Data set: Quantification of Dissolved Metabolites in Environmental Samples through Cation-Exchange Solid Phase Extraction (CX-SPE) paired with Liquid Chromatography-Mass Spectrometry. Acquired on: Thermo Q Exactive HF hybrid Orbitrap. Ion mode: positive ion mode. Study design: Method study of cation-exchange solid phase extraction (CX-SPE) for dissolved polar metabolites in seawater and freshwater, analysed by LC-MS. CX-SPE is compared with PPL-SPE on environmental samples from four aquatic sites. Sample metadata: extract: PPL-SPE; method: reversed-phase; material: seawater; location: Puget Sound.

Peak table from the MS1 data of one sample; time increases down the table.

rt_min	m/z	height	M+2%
5.63	307.155	6.6e4	-
5.63	209.108	1.2e5	-
5.65	293.196	3.7e5	-
5.65	315.178	2.9e5	-
5.65	310.223	2.3e5	-
5.65	338.254	1.6e5	-
5.66	243.088	8.5e4	-
5.67	105.034	6.7e4	-
5.68	402.249	7.3e4	-
5.68	177.091	8.4e4	-
5.70	175.075	1.2e5	-
5.70	363.180	7.8e4	-
5.70	397.186	7.0e4	-
5.70	414.213	6.7e4	-
5.71	251.125	4.5e5	-
5.71	188.564	4.0e5	-
5.71	229.144	3.9e5	-
5.71	246.170	1.9e5	-
5.72	453.344	1.6e5	-
5.72	163.075	1.0e5	-
5.73	304.212	1.1e5	-
5.74	308.207	7.1e4	-
5.74	276.181	7.2e4	-
5.75	228.139	1.0e5	-
5.75	216.160	7.1e4	-
5.75	124.041	1.1e5	-
5.75	183.138	9.0e4	-
5.76	245.139	8.2e4	-
5.76	290.196	8.8e4	-
5.76	242.131	6.8e4	-
5.78	123.081	2.0e5	-
5.78	220.133	7.3e4	-
5.80	197.117	1.1e5	-
5.80	191.164	8.9e4	-
5.80	260.186	6.5e4	-
5.81	240.150	2.3e5	-
5.81	193.159	1.0e5	-
5.81	274.238	9.4e4	-
5.81	211.169	9.3e4	-
5.82	472.276	9.5e4	-
5.82	153.128	3.8e5	-
5.82	216.196	3.3e5	-
5.82	188.165	3.1e5	-
5.82	193.120	3.1e5	-
5.82	135.117	1.2e5	-
5.82	146.073	1.1e5	-
5.83	339.181	6.7e4	-
5.84	110.522	2.9e5	-
5.85	216.160	4.0e5	-
5.85	152.017	1.3e5	-
5.85	145.101	8.7e4	-
5.85	188.564	4.3e5	-
5.85	221.115	2.6e5	-
5.85	121.101	1.6e5	-
5.85	163.112	1.6e5	-
5.86	418.244	9.3e4	-
5.86	213.149	6.8e4	-
5.86	272.186	8.4e4	-
5.86	197.154	7.6e4	-
5.87	188.564	3.5e5	-
5.88	379.176	1.0e5	-
5.88	307.133	7.0e4	-
5.89	390.213	6.7e4	-
5.90	410.218	7.6e4	-
5.91	186.222	6.5e4	-
5.93	154.070	4.0e5	-
5.93	174.584	2.3e5	-
5.93	232.191	2.2e5	-
5.93	266.107	2.1e5	-
5.93	165.578	1.3e5	-
5.93	204.160	1.4e5	-
5.94	145.065	1.0e5	-
5.95	223.133	1.6e5	-
5.95	124.041	1.1e5	-
5.95	205.123	8.8e4	-
5.95	402.213	7.3e4	-
5.96	153.128	3.6e5	-
5.96	286.202	3.6e5	-
5.96	241.144	2.8e5	-
5.96	263.126	6.4e4	-
5.97	171.138	4.2e5	-
5.97	258.170	2.0e5	-
5.97	135.117	1.4e5	-
5.97	284.128	1.1e5	-
5.97	346.223	1.0e5	-
5.97	262.165	8.1e4	-
5.97	276.181	6.4e4	-
5.98	227.128	1.1e5	-
5.98	304.212	9.5e4	-
5.98	318.191	7.8e4	-
5.98	191.107	8.7e4	-
5.99	111.541	2.4e5	-
6.00	220.133	1.1e5	-
6.01	475.326	1.1e5	-
6.01	344.244	8.6e4	-
6.01	498.402	7.8e4	-
6.01	227.175	8.3e4	-
6.02	277.107	7.5e4	-
6.02	315.181	6.4e4	-
6.02	470.371	6.4e4	-
6.02	188.564	3.8e5	-
6.02	409.186	7.5e4	-
6.03	274.202	1.9e5	-
6.04	251.125	1.4e5	-
6.04	193.123	1.2e5	-
6.04	229.144	1.1e5	-
6.05	384.296	2.3e5	-
6.05	175.076	1.3e5	-
6.05	225.112	1.2e5	-
6.05	332.243	7.4e4	-
6.07	367.269	1.1e5	-
6.07	349.165	8.1e4	-
6.07	188.564	3.9e5	-
6.07	360.238	1.4e5	-
6.07	243.159	6.9e4	-
6.08	237.110	1.7e5	-
6.08	278.160	8.3e4	-
6.08	260.186	4.1e5	-
6.08	151.112	3.2e5	-
6.08	153.128	2.5e5	-
6.08	197.117	1.2e5	-
6.08	179.107	1.2e5	-
6.09	174.584	3.3e5	-
6.09	121.101	2.3e5	-
6.09	389.251	2.2e5	-
6.09	307.133	9.8e4	-
6.10	232.191	4.6e5	-
6.10	133.101	3.7e5	-
6.10	204.160	2.7e5	-
6.10	266.107	2.6e5	-
6.10	145.065	1.4e5	-
6.10	165.578	1.1e5	-
6.10	105.070	1.1e5	-
6.10	240.098	6.6e4	-
6.10	141.127	2.2e5	-
6.12	218.157	1.1e5	-
6.13	315.159	7.2e4	-
6.14	188.564	4.0e5	-
6.15	288.217	1.4e5	-
6.15	437.181	7.0e4	-
6.17	188.563	3.8e5	-
6.18	124.041	1.2e5	-
6.18	391.175	6.8e4	-
6.18	209.154	1.0e5	-
6.18	163.039	7.4e4	-
6.21	258.207	9.7e4	-
6.21	230.175	9.3e4	-
6.21	227.164	7.3e4	-
6.22	221.117	1.3e5	-
6.25	381.191	6.5e4	-
6.27	188.564	3.8e5	-
6.28	351.181	6.9e4	-
6.28	255.159	8.2e4	-
6.29	300.217	7.0e4	-
6.30	323.128	1.2e5	-
6.30	235.075	9.1e4	-
6.30	178.099	2.5e5	-
6.30	203.128	2.2e5	-
6.30	162.068	1.8e5	-
6.30	182.581	1.5e5	-
6.30	185.117	1.3e5	-
6.30	282.102	9.5e4	-
6.30	180.096	7.9e4	-
6.30	421.186	6.9e4	-
6.32	260.222	1.4e5	-
6.32	179.143	1.0e5	-
6.32	215.164	7.9e4	-
6.34	171.102	6.6e4	-
6.35	187.133	9.5e4	-
6.36	95.086	1.8e5	-
6.36	333.170	6.8e4	-
6.36	177.128	6.6e4	-
6.36	188.564	4.4e5	-
6.36	213.149	2.0e5	-
6.36	216.160	1.5e5	-
6.37	163.075	4.7e5	-
6.37	198.149	2.6e5	-
6.37	195.138	2.3e5	-
6.37	139.112	2.1e5	-
6.37	258.207	2.0e5	-
6.37	157.122	1.5e5	-
6.37	145.065	1.3e5	-
6.37	173.060	6.5e4	-
6.37	274.201	1.1e5	-
6.37	117.070	6.9e4	-
6.37	260.186	6.8e4	-
6.38	229.144	1.0e5	-
6.38	296.141	8.2e4	-
6.38	285.106	3.4e5	-
6.38	265.144	2.3e5	-
6.40	328.041	9.6e4	-
6.40	225.149	8.2e4	-
6.40	356.072	8.3e4	-
6.45	188.564	4.0e5	-
6.47	213.091	1.0e5	-
6.47	330.228	7.4e4	-
6.49	288.217	7.9e4	-
6.50	356.186	1.7e5	-
6.50	153.128	8.6e4	-
6.50	169.122	2.7e5	-
